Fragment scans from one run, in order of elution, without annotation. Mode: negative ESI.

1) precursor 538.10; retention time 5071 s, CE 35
mass | height
252.92 | 8
446.28 | 12
450.24 | 6
473.61 | 5
484.17 | 5
491.32 | 7
492.30 | 17
493.52 | 9
494.30 | 5
495.46 | 7
500.10 | 40
502.07 | 100
519.25 | 11
520.36 | 5

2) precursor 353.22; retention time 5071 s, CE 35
mass | height
183.00 | 2
241.33 | 3
259.20 | 16
277.00 | 2
309.17 | 8
311.31 | 4
315.17 | 5
316.13 | 3
317.01 | 2
325.15 | 2
334.73 | 10
335.34 | 100
336.59 | 4
337.40 | 17

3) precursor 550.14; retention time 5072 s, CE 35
mass | height
201.90 | 20
219.84 | 90
416.38 | 3
421.44 | 2
453.73 | 17
454.37 | 100
504.18 | 5
505.65 | 6
507.01 | 2
514.18 | 40
516.12 | 2
522.22 | 6
526.88 | 3
531.23 | 4

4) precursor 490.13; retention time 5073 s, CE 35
mass | height
343.02 | 1
399.85 | 1
417.12 | 1
443.14 | 3
444.22 | 1
452.25 | 3
454.21 | 100
455.24 | 5
472.17 | 2
473.02 | 1

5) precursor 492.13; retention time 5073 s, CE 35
mass | height
302.27 | 1
411.31 | 2
419.76 | 2
445.44 | 3
447.41 | 3
448.92 | 1
454.23 | 51
455.25 | 22
456.24 | 100
457.19 | 2
473.40 | 2
474.32 | 3
475.32 | 1

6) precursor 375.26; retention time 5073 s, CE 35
mass | height
190.68 | 3
201.20 | 3
220.98 | 4
281.05 | 4
291.02 | 4
315.20 | 6
329.21 | 13
331.10 | 12
337.39 | 10
339.16 | 20
343.36 | 26
357.33 | 100
359.08 | 79
359.98 | 7

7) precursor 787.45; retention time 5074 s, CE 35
mass | height
283.41 | 4
441.30 | 6
447.60 | 4
454.15 | 11
455.40 | 14
456.22 | 100
457.37 | 34
699.66 | 16
700.53 | 14
723.54 | 4
741.01 | 4
750.89 | 10
751.62 | 9
769.77 | 10

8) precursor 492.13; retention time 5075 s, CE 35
mass | height
200.81 | 2
293.07 | 1
345.07 | 2
392.31 | 2
441.51 | 2
445.81 | 7
447.63 | 5
454.19 | 60
455.33 | 21
456.24 | 100
457.08 | 4
473.42 | 7
474.19 | 2
475.42 | 2

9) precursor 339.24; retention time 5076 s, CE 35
mass | height
182.99 | 16
184.04 | 2
198.15 | 1
227.20 | 1
239.14 | 1
245.31 | 1
275.23 | 2
295.08 | 8
296.07 | 1
311.36 | 1
321.27 | 100
321.97 | 1
323.33 | 21
339.17 | 1

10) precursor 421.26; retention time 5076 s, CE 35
mass | height
152.66 | 7
321.59 | 8
325.28 | 29
339.40 | 36
357.28 | 100
362.91 | 13
364.24 | 7
375.14 | 44
376.07 | 6
382.81 | 10
385.14 | 7
389.43 | 6
403.34 | 84
411.93 | 15

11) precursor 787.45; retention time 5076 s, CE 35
mass | height
441.25 | 6
454.14 | 11
455.18 | 9
456.25 | 100
457.22 | 36
493.13 | 4
575.31 | 4
657.66 | 3
699.65 | 15
700.52 | 6
740.64 | 4
749.41 | 10
750.55 | 10
769.07 | 7

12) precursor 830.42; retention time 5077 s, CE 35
mass | height
472.42 | 36
495.61 | 31
496.28 | 25
500.16 | 36
578.98 | 28
742.33 | 34
765.32 | 100
794.55 | 61
798.63 | 33
799.41 | 36
807.60 | 28
808.22 | 24
812.13 | 31
822.24 | 30

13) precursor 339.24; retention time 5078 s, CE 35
mass | height
183.02 | 14
184.14 | 2
197.08 | 1
245.21 | 2
269.35 | 2
275.17 | 2
295.11 | 9
303.82 | 1
311.02 | 1
321.26 | 100
322.06 | 2
323.31 | 23

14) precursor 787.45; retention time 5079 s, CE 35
mass | height
435.28 | 3
454.23 | 7
456.13 | 100
457.18 | 25
699.53 | 22
700.40 | 3
711.04 | 2
743.60 | 2
748.97 | 6
750.54 | 7
751.71 | 5
768.87 | 9
769.94 | 3
773.68 | 6

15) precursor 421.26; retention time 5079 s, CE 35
mass | height
321.46 | 8
325.25 | 22
335.85 | 8
339.41 | 29
357.34 | 100
374.92 | 16
377.03 | 38
377.99 | 10
385.40 | 17
386.22 | 22
389.13 | 14
403.29 | 78
404.02 | 8
415.32 | 8

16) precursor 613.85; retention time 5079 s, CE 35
mass | height
236.40 | 24
326.90 | 19
330.94 | 26
339.12 | 20
484.47 | 24
493.41 | 32
534.05 | 28
567.16 | 67
568.22 | 71
578.26 | 44
584.96 | 25
595.16 | 100
596.04 | 68
597.44 | 23

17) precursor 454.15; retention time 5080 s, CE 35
mass | height
200.92 | 100
201.96 | 7
313.14 | 4
400.46 | 3
407.35 | 86
408.41 | 45
409.62 | 5
410.43 | 10
416.13 | 3
417.84 | 8
419.21 | 20
435.35 | 8
436.18 | 20
439.27 | 31

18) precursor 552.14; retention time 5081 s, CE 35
mass | height
203.81 | 18
219.86 | 31
220.80 | 11
221.87 | 86
454.28 | 8
455.25 | 45
456.34 | 100
505.93 | 16
514.36 | 12
515.32 | 13
516.23 | 30
533.27 | 8
534.29 | 9
537.44 | 6

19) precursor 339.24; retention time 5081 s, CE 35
mass | height
183.07 | 10
184.16 | 2
197.13 | 2
240.39 | 1
271.14 | 1
275.46 | 1
276.25 | 3
295.07 | 13
295.80 | 1
303.99 | 1
321.25 | 100
322.04 | 3
323.32 | 18
339.37 | 3

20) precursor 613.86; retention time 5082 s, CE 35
mass | height
455.86 | 25
516.74 | 27
517.45 | 40
566.34 | 20
567.19 | 100
568.06 | 47
570.20 | 67
572.47 | 23
578.17 | 40
595.24 | 49
596.64 | 51
604.61 | 67
605.22 | 60
608.86 | 23

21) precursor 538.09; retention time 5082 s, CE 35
mass | height
177.57 | 7
416.08 | 10
448.31 | 9
470.30 | 7
484.30 | 6
491.52 | 28
492.32 | 24
493.65 | 17
495.25 | 19
499.88 | 52
500.71 | 9
502.08 | 100
519.36 | 25
520.44 | 33

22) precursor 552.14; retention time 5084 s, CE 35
mass | height
201.93 | 8
203.85 | 14
219.88 | 18
221.88 | 62
454.59 | 10
455.35 | 18
456.22 | 100
506.08 | 11
507.29 | 23
514.29 | 17
515.80 | 14
516.51 | 14
533.94 | 12
534.80 | 6

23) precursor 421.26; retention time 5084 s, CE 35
mass | height
271.21 | 10
313.41 | 6
325.35 | 39
339.26 | 51
357.25 | 48
375.01 | 44
378.17 | 13
383.06 | 13
385.04 | 11
386.07 | 17
386.73 | 7
400.98 | 6
403.27 | 100
415.29 | 15

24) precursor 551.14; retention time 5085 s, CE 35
mass | height
201.87 | 13
219.88 | 100
220.90 | 12
311.45 | 7
454.26 | 69
455.09 | 42
504.49 | 9
505.18 | 12
506.96 | 14
514.30 | 26
515.26 | 29
532.30 | 9
533.12 | 11
541.55 | 6

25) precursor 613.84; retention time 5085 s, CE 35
mass | height
265.94 | 24
517.52 | 38
525.12 | 23
540.12 | 28
542.08 | 30
554.40 | 21
567.29 | 51
568.29 | 100
570.32 | 49
575.60 | 31
577.95 | 28
592.12 | 30
595.55 | 58
596.28 | 56

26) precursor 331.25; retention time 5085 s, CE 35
mass | height
183.02 | 5
213.17 | 3
251.23 | 6
261.28 | 4
268.16 | 8
275.79 | 3
285.10 | 18
286.54 | 13
287.18 | 3
293.14 | 3
295.09 | 18
298.97 | 7
300.97 | 3
313.28 | 100

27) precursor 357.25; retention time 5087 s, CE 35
mass | height
215.08 | 3
229.25 | 3
243.18 | 3
257.32 | 4
271.15 | 4
273.24 | 2
285.27 | 5
299.40 | 2
313.21 | 5
321.35 | 2
323.37 | 19
339.27 | 100
339.95 | 2
341.25 | 10

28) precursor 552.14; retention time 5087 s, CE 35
mass | height
203.86 | 15
219.90 | 20
220.83 | 8
221.81 | 83
454.42 | 28
455.41 | 29
456.24 | 100
489.90 | 3
505.56 | 5
506.33 | 15
514.03 | 23
515.33 | 11
516.40 | 24
534.30 | 6

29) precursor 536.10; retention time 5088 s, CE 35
mass | height
270.96 | 11
307.22 | 6
440.37 | 9
446.24 | 24
448.24 | 6
482.17 | 8
490.10 | 6
497.47 | 13
498.21 | 9
499.12 | 13
500.14 | 100
517.49 | 23
518.45 | 6
526.81 | 5

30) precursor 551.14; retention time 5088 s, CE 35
mass | height
201.85 | 27
219.87 | 100
220.80 | 5
454.20 | 63
455.28 | 57
466.82 | 5
472.48 | 4
504.83 | 17
514.25 | 22
515.11 | 14
529.23 | 4
532.62 | 11
533.26 | 9
542.47 | 4

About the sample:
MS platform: LTQ-FT (Thermo Fisher Scientific)
Sample: a blank or control run
Dataset: Untargeted metabolome analysis of foods using LC-MS (1)
